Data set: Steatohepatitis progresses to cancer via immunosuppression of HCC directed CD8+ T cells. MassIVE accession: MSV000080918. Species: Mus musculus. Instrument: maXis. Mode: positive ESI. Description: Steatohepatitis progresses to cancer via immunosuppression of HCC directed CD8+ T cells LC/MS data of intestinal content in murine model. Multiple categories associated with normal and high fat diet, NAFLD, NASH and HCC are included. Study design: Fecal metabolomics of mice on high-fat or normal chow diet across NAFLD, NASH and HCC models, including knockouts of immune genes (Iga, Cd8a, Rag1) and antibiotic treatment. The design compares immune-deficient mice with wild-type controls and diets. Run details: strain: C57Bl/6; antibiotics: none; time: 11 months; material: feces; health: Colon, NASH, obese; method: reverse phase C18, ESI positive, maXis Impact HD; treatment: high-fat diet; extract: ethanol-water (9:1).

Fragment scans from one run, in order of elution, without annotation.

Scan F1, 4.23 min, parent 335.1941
335.1897,100.0
138.0557,28.1
317.2106,26.1
299.1883,19.7
163.1484,16.5
269.1902,12.5
322.6944,12.5
109.1043,12.2
121.1014,11.6
169.0511,10.7
277.1570,10.7
273.1873,10.4
223.1461,10.1
236.0611,10.1
238.1532,10.1
227.1970,9.6
314.1700,9.6
159.0667,9.3
179.0544,9.3
326.1285,9.3
289.1798,9.0
281.0856,8.4
304.1412,8.4
318.0747,8.4
318.1293,8.4
83.0775,8.1
153.1376,8.1
202.1097,8.1

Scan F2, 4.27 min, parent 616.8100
235.1068,100.0
616.8021,89.6
207.1147,82.8
136.0728,49.4
334.1723,47.1
519.3840,44.8
615.2695,36.2
120.0825,32.2
201.1401,29.9
499.7628,29.3
183.1550,28.1
552.2202,27.6
333.2776,27.0
606.3080,27.0
591.7343,26.4
133.0843,25.9
360.1838,25.9
229.1471,24.1
86.0982,23.0
183.1100,23.0
300.1616,23.0
371.2011,23.0
492.2504,23.0
200.1316,22.4
313.1702,22.4
499.6716,21.8
148.0057,21.3
188.1798,21.3

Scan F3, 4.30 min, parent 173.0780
173.0793,100.0
150.0132,16.5
130.9641,11.1
117.0736,10.5
145.1033,7.5
150.0906,7.5
84.9604,6.6
128.1109,6.6
154.9673,6.6
97.9885,6.3
99.0794,6.0

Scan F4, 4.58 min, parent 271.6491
260.1375,100.0
269.1412,59.5
205.1172,45.3
251.1385,38.4
253.1284,32.3
196.1110,31.9
249.1426,31.5
250.1356,26.7
217.1324,25.9
241.1345,22.4
260.1672,22.4
116.0020,21.1
165.0855,21.1
240.1216,19.4
232.1240,16.8
135.0596,15.9
167.0900,15.9
184.0782,15.9
192.0962,15.9
252.1413,15.9
131.0935,15.5
214.1147,15.5
142.0802,15.1
244.1263,15.1
200.1225,14.7
231.9509,14.2
247.1085,14.2
147.1203,13.8

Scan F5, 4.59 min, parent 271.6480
260.1423,100.0
249.1348,37.0
269.1432,29.9
240.1292,25.6
214.1188,22.2
241.1281,16.7
187.1083,16.6
116.0030,11.3
251.1368,10.2
196.1137,9.7
178.1011,9.6
261.1450,9.2
232.1268,9.0
205.1171,8.7
250.1354,8.7
262.1351,8.5
217.1235,7.7
258.1297,7.5
97.9898,7.0
230.8299,7.0
116.0618,6.8
255.2054,6.8
239.8111,6.7
177.0863,6.3
226.1118,6.1
191.0381,6.0
193.2060,6.0
171.1182,5.6

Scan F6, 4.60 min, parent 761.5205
363.2500,100.0
345.2397,96.9
327.2319,67.9
299.2363,35.5
346.2487,25.7
759.4059,25.4
364.2543,23.7
661.4337,21.8
253.1940,20.6
328.2389,20.4
300.2385,20.1
761.5119,19.9
309.2145,13.4
161.1342,13.2
272.2103,13.2
759.0325,12.7
159.1144,12.0
494.2020,11.5
231.1054,11.0
217.0883,10.6
319.2198,10.6
271.2022,10.3
389.2614,9.4
269.2225,9.1
404.2561,9.1
662.4370,9.1
207.0812,8.9
680.4575,8.6

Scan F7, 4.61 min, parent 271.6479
260.1447,100.0
269.1450,47.0
249.1319,41.0
187.1080,35.3
250.1320,23.4
214.1217,23.1
251.1342,22.6
205.1135,15.6
119.0852,14.6
270.1397,14.3
196.1115,13.5
231.1228,13.0
175.0246,12.5
121.1037,12.0
253.1964,11.7
197.1350,11.2
210.1154,11.2
243.0313,10.7
97.9938,10.4
242.1262,10.4
253.1406,10.4
260.0968,10.1
250.0231,9.9
172.1023,9.6
123.0759,9.4
258.1233,9.4
197.1158,9.1
179.1075,8.8

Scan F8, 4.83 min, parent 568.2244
545.2076,100.0
527.1989,72.9
411.2200,70.8
429.2290,33.9
447.2412,25.5
393.2087,24.2
546.2097,19.4
412.2233,15.1
528.2079,11.4
430.2360,10.8
355.2623,7.4
465.2496,7.2
509.1829,7.1
448.2437,6.7
394.2142,6.4
547.2025,5.2
510.1944,4.7
391.2831,4.6
491.1770,4.4
373.2674,4.0
529.1972,3.8
492.1876,3.1
543.1923,2.5
545.1127,2.4
413.2067,2.2
466.2548,2.2
467.2606,2.2
356.2642,2.1

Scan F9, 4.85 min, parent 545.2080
545.2076,100.0
527.1944,52.6
355.2647,37.5
411.2187,34.7
373.2695,32.1
429.2313,31.7
409.1849,18.1
528.2054,14.7
507.4923,13.4
447.2399,11.5
430.2505,10.6
356.2605,10.0
489.3300,9.6
350.9599,9.4
393.2184,8.7
451.3291,8.7
496.2213,8.3
374.2677,7.9
478.2090,7.7
527.1425,7.7
541.1152,7.6
415.2339,7.4
426.2657,7.4
465.2283,7.4
412.2245,7.2
543.1696,7.0
389.2651,6.8
159.0830,6.6

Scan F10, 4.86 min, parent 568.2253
545.2065,100.0
527.1993,54.4
429.2301,32.2
411.2205,31.5
447.2407,23.9
393.2092,18.3
546.2097,18.3
412.2232,12.6
528.1996,12.3
547.2081,12.2
448.2409,8.8
509.1843,7.6
430.2367,7.5
529.1998,5.2
491.1728,4.9
465.2512,4.3
373.2707,4.1
355.2635,3.5
394.2160,3.1
545.1237,3.0
492.1823,2.9
199.1500,2.2
549.2058,2.2
409.2074,2.1

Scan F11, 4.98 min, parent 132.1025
86.0975,100.0
132.1002,83.5
103.0554,11.4
87.0947,8.9

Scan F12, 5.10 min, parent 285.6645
224.1260,100.0
251.1403,92.4
260.1454,89.8
215.1179,70.6
272.1553,69.0
242.1331,61.9
233.1257,61.5
206.1184,30.6
263.1511,27.0
254.1450,22.3
274.1563,19.8
197.1085,17.0
200.1116,15.8
191.1046,15.5
153.0608,14.9
269.1396,14.0
211.1170,12.6
252.1449,12.5
95.0867,11.9
217.0781,11.5
218.1251,11.5
202.1350,11.1
283.1486,10.9
236.1370,10.6
187.0888,10.4
147.1169,10.2
145.0980,10.0
261.1491,9.8

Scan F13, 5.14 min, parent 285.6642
260.1443,100.0
251.1389,78.8
224.1255,75.1
272.1516,62.4
233.1308,57.0
242.1336,47.4
215.1185,39.0
263.1499,35.0
254.1425,24.1
197.1075,21.2
185.1315,21.0
274.1576,17.8
207.1057,14.0
223.1154,12.8
202.1248,12.2
183.0863,11.3
135.1145,10.7
203.1015,10.7
216.1170,10.3
219.1449,10.3
153.0229,9.4
147.1158,9.0
79.0548,8.6
169.0627,8.6
208.0403,8.4
233.0658,8.0
243.1449,8.0
254.0641,8.0

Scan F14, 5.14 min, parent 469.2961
447.2401,100.0
355.2635,49.9
465.2473,46.9
419.2656,44.7
457.7852,37.5
429.2307,36.7
428.2665,32.1
448.2481,27.9
437.2700,27.3
411.2217,25.6
466.2572,24.0
410.2589,19.8
446.7816,19.0
458.2926,16.8
401.2488,15.8
412.2260,15.5
431.2736,15.1
446.2771,14.9
373.2763,11.9
410.7660,11.0
356.2729,10.5
430.2397,10.5
428.7686,10.3
401.7578,9.8
393.2100,9.3
145.0993,9.2
147.1158,8.2
195.1369,8.1

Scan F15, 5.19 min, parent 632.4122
632.4142,100.0
447.2409,77.1
355.2620,57.4
373.2737,46.7
465.2517,44.1
466.2461,22.9
356.2630,21.6
315.1980,20.1
429.2312,19.7
374.2771,18.4
614.9108,16.5
623.4141,15.4
159.1187,13.1
483.2606,13.1
251.1784,12.9
161.1328,12.2
448.2480,12.2
623.9186,12.2
297.1849,11.8
177.1277,11.1
195.1357,10.9
601.3865,10.7
614.3906,10.5
629.3185,10.3
411.2252,9.4
147.1152,8.8
162.0453,8.6
201.1623,8.6

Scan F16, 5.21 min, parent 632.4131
373.2743,100.0
355.2614,63.7
465.2522,57.7
632.4137,51.7
447.2393,39.5
429.2338,31.4
466.2570,31.4
356.2632,24.8
374.2785,22.4
337.2473,17.3
481.2405,16.9
463.2483,15.6
596.4058,15.6
614.9116,14.7
623.9117,11.3
247.1713,11.1
269.1930,11.1
316.2011,11.1
239.1505,10.7
411.2212,10.5
149.0241,10.3
592.3823,10.3
623.4192,10.3
315.1952,10.0
483.2530,10.0
446.2361,9.8
317.1525,9.6
409.1999,9.4

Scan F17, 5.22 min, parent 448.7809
447.2388,100.0
355.2621,56.0
373.2757,43.3
159.1160,41.7
429.2262,40.6
445.2285,34.5
353.2444,32.4
413.3086,31.7
411.2247,25.9
355.2170,24.6
392.2403,24.6
418.7601,24.6
135.1175,23.9
211.1566,23.9
371.2541,22.5
419.2548,21.2
409.2462,20.8
410.2596,20.1
169.0980,17.7
374.2773,17.4
432.3108,16.7
446.2306,16.7
347.2381,16.4
436.2515,16.0
175.1495,15.7
431.3287,15.7
401.7545,14.7
446.1367,14.7

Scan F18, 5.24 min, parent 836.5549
431.2774,100.0
429.2590,47.3
355.2621,36.0
432.2819,27.1
373.2711,23.3
424.3088,20.4
353.2459,13.1
389.2627,12.0
836.5620,11.9
374.2786,11.7
447.2585,11.7
430.2678,9.8
632.4064,9.5
632.9174,9.5
465.2469,9.4
425.3104,8.2
356.2650,7.4
449.2847,6.5
371.2576,6.3
335.2338,5.9
390.2698,5.3
631.9138,5.2
445.2329,5.1
245.1570,5.0
433.2776,4.9
481.2488,4.7
633.4177,4.6
426.3162,4.3

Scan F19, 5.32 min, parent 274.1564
224.1256,100.0
272.1590,82.4
263.1505,71.2
233.1293,46.9
250.1303,43.7
245.1420,31.5
271.1241,29.7
260.1480,25.7
85.0664,25.2
265.1442,23.9
242.1342,23.4
261.1115,20.7
87.9224,18.5
174.1173,18.0
233.1601,17.6
182.0171,17.1
215.1161,17.1
262.7956,17.1
229.1537,16.2
245.1219,15.3
113.9604,14.9
214.1686,14.9
264.7600,14.4
192.0986,14.0
251.0647,14.0
236.2946,13.1
251.1207,13.1

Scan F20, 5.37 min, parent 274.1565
233.1257,100.0
224.1272,75.9
263.1501,68.9
195.1366,53.5
215.1178,49.1
272.1712,42.2
245.1430,40.5
256.1726,33.6
143.0545,30.2
160.1278,30.2
234.1262,30.2
251.1102,30.2
196.0985,28.4
251.1358,28.4
259.0997,28.4
171.1157,27.6
182.0699,27.6
254.1422,27.6
265.1646,27.6
176.1020,26.7
212.1244,26.7
266.1502,26.7
182.0435,25.0
262.1099,25.0
196.1396,24.1
144.0976,23.3
218.1228,23.3
126.0336,22.4

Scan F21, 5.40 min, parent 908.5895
500.3034,100.0
464.2800,93.6
482.2926,26.3
465.2853,24.1
501.3079,21.2
431.2777,15.0
467.3086,13.1
504.3066,11.9
432.2726,11.8
502.2505,11.0
321.2533,10.5
339.2645,10.2
466.2823,10.1
502.3008,10.1
161.1307,9.2
499.3383,8.9
215.1768,7.0
447.2476,6.9
503.3608,6.6
427.1945,6.1
502.3450,6.1
621.7664,6.1
686.3890,6.1
340.2743,6.0
485.3248,6.0
302.1555,5.8
480.3210,5.8
503.3039,5.8

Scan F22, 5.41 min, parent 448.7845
447.2760,100.0
446.2779,75.9
437.2742,46.7
355.2602,40.6
410.7572,31.7
419.2584,31.4
437.7702,31.1
411.2095,25.3
429.2276,25.3
159.1168,22.3
446.7816,22.3
447.2051,19.2
356.2636,17.7
428.2751,17.4
119.0873,15.2
410.2608,14.6
199.2095,13.7
369.2396,13.7
162.1348,13.4
155.0926,12.2
353.1672,12.2
410.3177,11.6
395.2301,11.3
123.0837,10.7
225.1660,10.4
409.6509,10.4
135.1156,10.1
267.1880,10.1

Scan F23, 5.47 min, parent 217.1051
217.1072,100.0
143.0781,14.7
97.0653,13.8
123.0421,11.5
208.0132,11.0
95.0173,9.6
172.0361,9.6
201.1091,5.0

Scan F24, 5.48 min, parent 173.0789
173.0782,100.0
150.0147,21.4
145.0995,9.9
132.0051,8.2
149.9378,7.9
153.9586,7.6
121.0078,6.6
150.9644,5.6

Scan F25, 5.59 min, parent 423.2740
405.2599,100.0
423.2701,92.4
199.1475,42.7
353.2542,26.4
389.2613,22.2
369.2376,21.5
185.1310,21.2
119.0883,19.8
244.1819,17.7
421.2526,17.4
213.1645,16.3
130.0682,16.0
371.2636,14.9
341.2495,14.6
421.2150,14.6
218.1658,14.2
180.0995,13.2
242.1748,13.2
343.2585,13.2
344.2580,13.2
211.1508,12.8
340.1404,12.8
155.0820,12.2
279.2336,12.2
325.1098,12.2
93.0705,11.8
201.1650,11.8
405.2979,11.8

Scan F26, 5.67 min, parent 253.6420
233.1280,100.0
206.1090,68.8
242.1407,48.2
251.1440,48.2
215.1194,39.7
224.1221,36.9
232.1096,33.3
241.1259,32.6
196.0615,29.1
119.0207,26.2
139.1511,23.4
171.1186,22.0
250.1306,20.6
150.0613,19.2
210.1065,19.2
217.0859,19.2
235.8234,19.2
145.1021,18.4
185.0486,18.4
225.1343,18.4
82.9331,17.7
167.0804,17.0
175.1496,17.0
172.1215,16.3
201.1614,16.3
97.0988,15.6
171.0346,15.6
139.0066,14.9

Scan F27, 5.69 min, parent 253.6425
224.1256,100.0
215.1180,24.9
251.1371,21.8
242.1333,20.1
170.0780,15.9
219.2119,15.6
239.1808,15.2
119.0879,14.2
237.1328,13.5
109.1002,12.8
203.0673,12.5
231.0953,12.5
169.0699,11.1
188.1036,11.1
185.1337,10.0
196.0956,10.0
249.0363,10.0
83.0867,9.7
197.1098,9.7
223.1038,9.3
224.0471,9.3
81.0698,9.0
157.0113,9.0
189.0440,9.0
203.1041,8.6
187.0757,8.3
247.8522,8.3
183.0820,8.0

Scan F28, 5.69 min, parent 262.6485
224.1241,100.0
233.1293,79.4
242.1334,67.0
261.1288,46.9
215.1254,38.8
254.1414,37.2
107.0863,29.5
251.1439,29.1
206.1113,24.8
169.0706,21.3
187.0846,21.3
199.1512,19.0
127.0485,17.4
215.0565,16.3
212.1100,15.5
170.0752,14.3
159.1179,14.0
169.0358,13.6
244.0967,13.6
257.0965,13.6
219.1268,12.4
242.1760,12.4
253.0072,12.4
167.9900,12.0
236.1376,12.0
244.8701,11.6
225.1401,11.2
250.1264,11.2

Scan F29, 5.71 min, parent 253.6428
242.1346,100.0
224.1286,63.1
215.1185,48.4
233.1303,44.7
251.1412,30.5
100.0076,18.9
169.0721,18.4
91.0598,17.9
161.0742,16.3
252.1202,15.3
220.0906,14.7
235.1361,14.7
105.0762,13.7
162.0576,13.7
213.1647,13.7
215.1826,13.2
239.1231,13.2
175.0397,12.6
98.9784,12.1
157.0088,11.6
197.0112,11.6
241.1120,11.6
165.0918,11.1
185.0560,10.0
185.0813,10.0
167.0372,9.5
237.1498,8.9
107.0854,7.9

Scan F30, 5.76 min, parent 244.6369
242.1358,100.0
233.1289,95.1
224.1252,63.1
215.1239,17.1
206.1151,13.9
205.1045,12.4
157.1035,8.7
234.1411,8.4
109.0975,7.7
176.0760,7.7
233.1903,7.7
125.0303,7.4
131.0831,7.4
146.1165,7.4
157.0772,7.4
169.0669,7.4
105.0561,6.9
167.0129,6.9
97.9707,6.7
83.0865,6.4
185.0321,6.4
200.1597,6.4
224.0690,6.4
229.0405,6.4
193.0364,5.9
196.0910,5.9
145.0992,5.7
227.9670,5.7
